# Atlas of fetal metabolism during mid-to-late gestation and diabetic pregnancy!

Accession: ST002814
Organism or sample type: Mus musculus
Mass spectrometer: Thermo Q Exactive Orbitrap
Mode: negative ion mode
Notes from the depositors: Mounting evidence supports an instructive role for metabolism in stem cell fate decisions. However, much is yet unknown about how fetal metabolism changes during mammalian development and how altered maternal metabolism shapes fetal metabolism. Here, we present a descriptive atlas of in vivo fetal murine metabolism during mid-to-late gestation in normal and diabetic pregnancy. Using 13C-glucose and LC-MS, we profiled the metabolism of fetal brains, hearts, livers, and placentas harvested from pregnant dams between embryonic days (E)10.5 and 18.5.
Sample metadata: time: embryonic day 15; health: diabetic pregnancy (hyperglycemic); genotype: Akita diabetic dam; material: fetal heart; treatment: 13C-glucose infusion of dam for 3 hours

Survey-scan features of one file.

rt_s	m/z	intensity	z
1038	410.8221	2.7e4	-
1038	308.8814	2.4e4	-
1038	306.0024	1.9e4	-
1038	101.9794	1.8e4	-
1038	358.8459	1.7e4	-
1038	464.8084	1.4e4	-
1038	276.8965	1.4e4	-
1038	292.8743	1.3e4	-
1038	247.8884	1.3e4	-
1038	382.8626	1.3e4	-
1038	371.9743	1.3e4	-
1041	344.8518	5.0e4	-
1041	240.8892	3.2e4	-
1041	174.9169	3.1e4	-
1041	278.8808	2.1e4	-
1041	386.8454	1.2e4	-
1041	140.0703	9.7e3	-
1045	182.9562	5.3e4	-
1045	370.8519	2.4e4	-
1045	280.8817	2.3e4	-
1045	182.9455	2.1e4	-
1045	450.8147	1.8e4	-
1045	392.8336	1.8e4	-
1045	393.9558	1.7e4	-
1045	240.9211	1.3e4	-
1045	310.8849	1.2e4	-
1045	346.8532	1.0e4	-
1045	454.8357	9.3e3	-
1049	330.8588	1.5e4	-
1049	476.8153	1.2e4	-
1049	352.8407	1.2e4	-
1052	505.9869	1.3e4	-
1056	166.9561	9.3e4	-
1056	158.9427	4.5e4	-
1056	118.9501	3.4e4	-
1056	334.8950	3.3e4	-
1056	312.9141	3.0e4	-
1056	300.9159	2.7e4	-
1056	182.9815	1.9e4	-
1056	272.9213	1.8e4	-
1056	400.8661	1.7e4	-
1056	146.9646	1.5e4	-
1060	228.9312	2.2e5	-
1060	206.9488	1.5e5	-
1060	162.9591	6.9e4	-
1060	183.0300	3.3e4	-
1060	171.9590	3.0e4	-
1060	182.9419	1.3e4	-
1060	434.8412	1.2e4	-
1063	182.9550	5.5e4	-
1063	184.9363	1.2e4	-
1067	294.9027	6.8e4	-
1067	266.9286	4.4e4	-
1067	224.9146	3.7e4	-
1067	264.9078	1.8e4	-
1067	292.9077	1.7e4	-
1070	328.8781	6.0e4	-
1070	178.9021	2.0e4	-
1070	394.8480	1.9e4	-
1070	189.9574	1.1e4	-
1070	120.0440	9.8e3	-
1074	200.9563	1.1e5	-
1074	123.9450	5.2e4	-
1074	117.9272	2.9e4	-
1074	105.9344	2.8e4	-
1074	426.8531	1.4e4	-
1074	271.9074	1.4e4	-
1074	320.8643	1.1e4	-
1078	246.9291	4.9e4	-
1078	231.9143	1.8e4	-
1078	196.9402	1.1e4	-
1078	366.8867	1.1e4	-
1078	356.0000	1.0e4	-
1081	180.9569	6.9e4	-
1081	118.0076	1.4e4	-
1081	460.8419	1.4e4	-
1085	258.8909	1.8e4	-
1085	244.9464	1.0e4	-
1085	114.0183	9.7e3	-
1085	448.8344	9.2e3	-
1088	194.9048	6.0e4	-
1088	182.9549	5.8e4	-
1088	288.8860	3.0e4	-
1088	352.8941	2.1e4	-
1088	206.9364	1.4e4	-
1088	118.9407	1.1e4	-
1088	279.8906	1.0e4	-
1088	196.9275	9.4e3	-
1092	262.9073	6.5e4	-
1092	312.9013	1.8e4	-
1092	299.8870	1.2e4	-
1092	137.9391	1.1e4	-
1095	191.0185	3.3e4	-
1095	342.8721	2.5e4	-
1095	274.9249	1.3e4	-
1095	96.9868	1.2e4	-
1095	214.0698	9.3e3	-
1102	182.9899	7.7e4	-
1102	182.9385	6.0e4	-
1102	260.9231	3.0e4	-
1102	166.0762	1.3e4	-
1102	296.8999	9.2e3	-
1106	306.8966	4.3e4	-
1106	318.8568	1.3e4	-
1109	420.8485	1.1e4	-
1109	356.8663	9.8e3	-
1109	169.0848	9.7e3	-
1113	182.9353	8.8e4	-
1113	280.8726	1.4e4	-
1113	438.8605	9.9e3	-
1116	300.9038	3.1e4	-
1116	320.8891	2.6e4	-
1116	166.0604	9.3e3	-
1116	246.9040	9.3e3	-
1120	294.9108	6.3e4	-
1123	354.8777	6.9e4	-
1123	192.9185	2.9e4	-
1123	235.9038	1.5e4	-
1123	174.9458	1.1e4	-
1127	123.9451	2.0e4	-
1127	362.8530	1.2e4	-
1131	376.8595	4.2e4	1
1131	346.8761	1.2e4	-
1134	316.8919	1.9e4	-
1134	174.9400	9.6e3	-
1134	338.9007	9.3e3	-
1138	184.9886	2.6e4	-
1138	136.9607	2.0e4	-
1141	176.9407	3.7e4	-
1141	182.9822	1.8e4	-
1141	355.8771	1.3e4	-
1145	152.9256	2.1e4	-
1152	182.9551	5.8e4	-
1152	182.9964	2.8e4	-
1152	276.9008	2.6e4	-
1152	447.9948	1.7e4	-
1155	178.9743	4.9e4	-
1155	394.8586	1.6e4	-
1155	94.9690	1.4e4	-
1155	287.8796	1.4e4	-
1155	492.8332	1.2e4	-
1155	255.8999	1.1e4	-
1155	312.1713	9.9e3	-
1159	209.0896	1.0e4	-
1162	96.9587	1.8e4	-
1162	520.8073	1.1e4	-
1162	180.9508	9.9e3	-
1166	308.0567	1.8e4	-
1166	195.9506	1.4e4	-
1166	436.8247	1.3e4	-
1169	182.9878	7.2e4	-
1169	183.0284	3.4e4	-
1169	184.9858	2.4e4	-
1169	476.8049	1.1e4	-
1173	182.9447	2.5e4	-
1173	330.9211	2.2e4	-
1173	185.0270	1.3e4	-
1173	210.0795	1.1e4	-
1173	198.9891	9.3e3	-
1176	312.9129	1.5e4	-
1180	160.9635	3.9e4	-
1180	234.9564	1.5e4	-
1183	330.9126	1.2e4	-
1183	279.8906	1.0e4	-
1183	250.1441	9.9e3	-
1186	182.9562	5.3e4	-
1190	105.9345	2.2e4	-
1190	171.1208	1.2e4	-
1200	525.9717	9.7e3	-
1204	234.9440	5.3e4	-
1204	286.0125	1.3e4	-
1204	274.9180	1.2e4	-
1207	120.9709	2.1e5	-
1207	255.9180	2.6e4	-
1207	94.9817	1.5e4	-
1207	492.8596	1.0e4	-
1207	354.8897	9.4e3	-
1211	182.8987	2.9e4	-
1211	183.0302	2.8e4	-
1211	377.8591	1.2e4	-
1211	166.0313	1.0e4	-
1211	141.0907	9.9e3	-
1214	294.9231	1.5e4	-
1214	366.0464	1.4e4	-
1214	278.9220	1.4e4	-
1214	224.9469	1.0e4	-
1218	194.9513	2.2e5	-
1218	182.9546	5.6e4	-
1218	182.9303	5.2e4	-
1218	254.9302	3.3e4	-
1218	136.9479	1.5e4	-
1221	436.8647	9.2e3	-
1224	182.9378	7.1e4	-
1224	296.8822	2.7e4	-
1224	182.9794	2.3e4	-
1224	156.0111	9.7e3	-
1224	414.8824	9.3e3	-
1228	254.9185	2.3e5	-
1228	315.8847	2.1e4	-
1231	332.8955	4.4e4	-
1231	256.9152	1.8e4	-
1231	336.9055	1.1e4	-
1231	448.8695	9.9e3	-
1231	178.9499	9.2e3	-
1235	141.9650	1.3e4	-
1235	476.8049	1.2e4	-
1235	96.9958	9.3e3	-
1238	252.9434	3.2e4	-
1238	184.9878	2.7e4	-
1238	78.9576	2.3e4	-
1238	174.9661	1.6e4	-
1238	370.8924	1.6e4	-
1238	184.9369	1.1e4	-
1238	95.0018	1.0e4	-
1242	410.8351	2.0e4	-
1242	181.9577	9.7e3	-
1246	251.9465	4.2e4	1
1246	138.9815	1.6e4	-
1246	258.9471	1.2e4	-
1246	105.9344	9.3e3	-
1249	182.9872	7.7e4	-
1249	166.0294	1.4e4	-
1252	182.8970	4.1e4	-
1252	165.9421	2.9e4	-
1252	173.9688	2.1e4	-
1252	232.9363	1.9e4	-
1252	256.9014	1.5e4	-
1252	184.8930	1.3e4	-
1252	160.9348	1.2e4	-
1252	190.9421	1.1e4	-
1256	318.8567	1.4e4	-
1256	366.8723	1.0e4	-
1259	182.9988	2.0e4	-
1259	370.8418	1.2e4	-
1263	194.9634	3.6e4	-
1263	292.9157	2.6e4	-
1266	99.9702	1.2e4	-
1266	166.0601	1.0e4	-
1266	279.8906	1.0e4	-
1273	272.9289	1.6e4	-
1276	276.9256	2.8e4	-
1276	104.0524	1.5e4	-
1276	76.9899	9.4e3	-
1280	328.8866	3.1e4	-
1280	94.9686	1.0e4	-
1283	268.9197	2.7e4	-
1287	152.9822	2.7e4	-
1287	166.0764	1.4e4	-
1290	198.9485	2.7e4	-
1294	105.9345	1.2e4	-
1294	270.9054	9.4e3	-
1297	169.0853	1.3e4	-
1301	268.9322	1.0e4	-
1304	182.8990	1.9e4	-
1304	354.0412	1.4e4	-
1304	157.0605	1.1e4	-
1307	182.9451	1.8e4	-
1307	192.9747	1.7e4	-
1307	156.9474	1.6e4	-
1307	74.0233	1.2e4	-
1311	154.9584	9.7e4	-
1311	372.8756	1.4e4	-
1311	354.9029	1.4e4	-
1311	94.9628	1.2e4	-
1314	288.0697	2.8e4	-
1314	192.9279	1.2e4	-
1314	212.9743	1.0e4	-
1318	148.9605	3.5e4	-
1318	142.9947	1.4e4	-
1318	288.9065	9.2e3	-
1321	228.9396	1.3e4	-
1321	124.0390	1.2e4	-
1321	166.0601	1.1e4	-
1321	272.9161	1.0e4	-
1325	232.9487	3.7e4	-
1325	182.8967	3.4e4	-
1325	234.9319	3.1e4	-
1325	174.9399	1.4e4	-
1325	149.0805	1.1e4	-
1325	271.9071	1.0e4	-
1329	133.0169	3.1e4	-
1329	208.9526	2.8e4	-
1329	112.9345	1.8e4	-
1329	214.9328	1.7e4	-
1329	199.1329	9.4e3	-
1332	134.9842	1.1e5	-
1332	168.9599	1.1e5	-
1332	154.9709	7.4e4	-
1332	212.9619	1.1e4	-
1332	128.0703	9.9e3	-
1332	120.0441	9.6e3	-
1335	164.9382	2.3e4	-
1335	121.0393	2.0e4	-
1335	234.9254	1.5e4	-
1335	127.0135	9.4e3	-
1339	228.9268	2.7e4	-
1339	94.9691	1.2e4	-
1342	190.9176	5.2e4	-
1342	168.9475	2.2e4	-
1346	212.9496	1.9e4	-
1346	216.9148	1.2e4	-
1346	154.9428	1.2e4	-
1349	243.9798	3.1e4	-
1349	268.0706	2.5e4	-
1349	198.9167	1.6e4	-
1349	245.9768	1.1e4	-
1349	173.1172	1.1e4	-
1353	134.9597	7.0e4	-
1353	74.9924	4.2e4	-
1353	348.8604	2.1e4	-
1353	100.0390	1.2e4	-
1353	388.0285	1.1e4	-
1356	140.9642	9.0e4	-
1356	176.9347	6.7e4	-
1356	256.8899	6.4e4	-
1356	114.9502	6.1e4	-
1356	188.9533	2.7e4	-
1356	284.0480	2.5e4	-
1356	158.9747	2.1e4	-
1356	142.9618	1.6e4	-
1356	184.8930	1.4e4	-
1356	290.0159	1.4e4	-
1360	305.9936	4.5e4	-
1360	240.0216	2.4e4	-
1360	322.8613	2.3e4	-
1360	266.0376	2.2e4	-
1360	150.9367	2.1e4	-
1360	86.0418	1.9e4	-
1360	109.0393	1.8e4	-
1360	350.0194	1.5e4	-
1360	200.9320	1.4e4	-
1360	394.8485	1.2e4	-
1360	214.9099	1.2e4	-
1360	90.0263	1.0e4	-
1363	184.9513	2.1e4	-
1363	411.9572	2.0e4	-
1363	371.9646	2.0e4	-
1363	415.9908	1.6e4	-
1363	287.9919	1.2e4	-
1366	182.9303	4.9e4	-
1366	294.9028	4.9e4	-
1366	182.9804	2.2e4	-
1366	460.8431	1.4e4	-
1366	272.9214	1.2e4	-
1366	207.0492	1.2e4	-
1370	290.0286	9.6e4	-
1370	291.1995	4.1e4	-
1370	105.9345	3.5e4	-
1370	312.9138	2.7e4	-
1370	123.9451	2.7e4	-
1370	117.9272	2.7e4	-
1370	327.9841	2.2e4	-
1370	395.1496	1.8e4	-
1370	436.8254	1.8e4	-
1370	311.2948	1.3e4	-
1370	372.9138	1.1e4	-
1370	417.9743	1.0e4	-
1370	158.1173	9.9e3	-
1373	194.9047	1.3e5	-
1373	182.9374	8.5e4	-
1373	336.8671	4.3e4	-
1373	276.1961	4.1e4	1
1373	134.9717	4.1e4	-
1373	194.9390	2.7e4	-
1373	166.0457	1.7e4	-
1373	145.1220	9.2e3	-
1376	328.9242	2.1e5	1
1376	297.1522	1.9e5	1
1376	235.1206	1.6e5	1
1376	314.8853	1.1e5	-
1376	292.1913	9.6e4	1
1376	339.1989	8.9e4	1
1376	312.0104	8.2e4	-
1376	221.1537	6.1e4	-
1376	392.8624	5.6e4	1
1376	414.8441	4.5e4	1
1376	377.9819	4.2e4	-
1376	272.0181	3.8e4	-
1376	235.1330	2.8e4	-
1376	253.1439	2.8e4	-
1376	305.2149	2.7e4	-
1376	207.1380	2.2e4	-
1376	288.2538	1.7e4	-
1376	156.9538	1.4e4	-
1376	520.8079	1.4e4	-
1376	251.0394	1.1e4	-
1376	536.7822	1.0e4	-
1376	392.8334	9.7e3	-
1380	406.9012	1.2e5	1
1380	173.9563	6.7e4	1
1380	148.9511	3.3e4	-
1380	264.1598	2.7e4	-
1380	278.1867	2.5e4	-
1380	316.0440	2.2e4	-
1380	299.2584	2.1e4	-
1380	525.9715	1.8e4	-
1380	547.9536	1.7e4	-
1380	356.0000	1.5e4	-
1380	118.0076	1.3e4	-
1380	393.9557	1.2e4	-
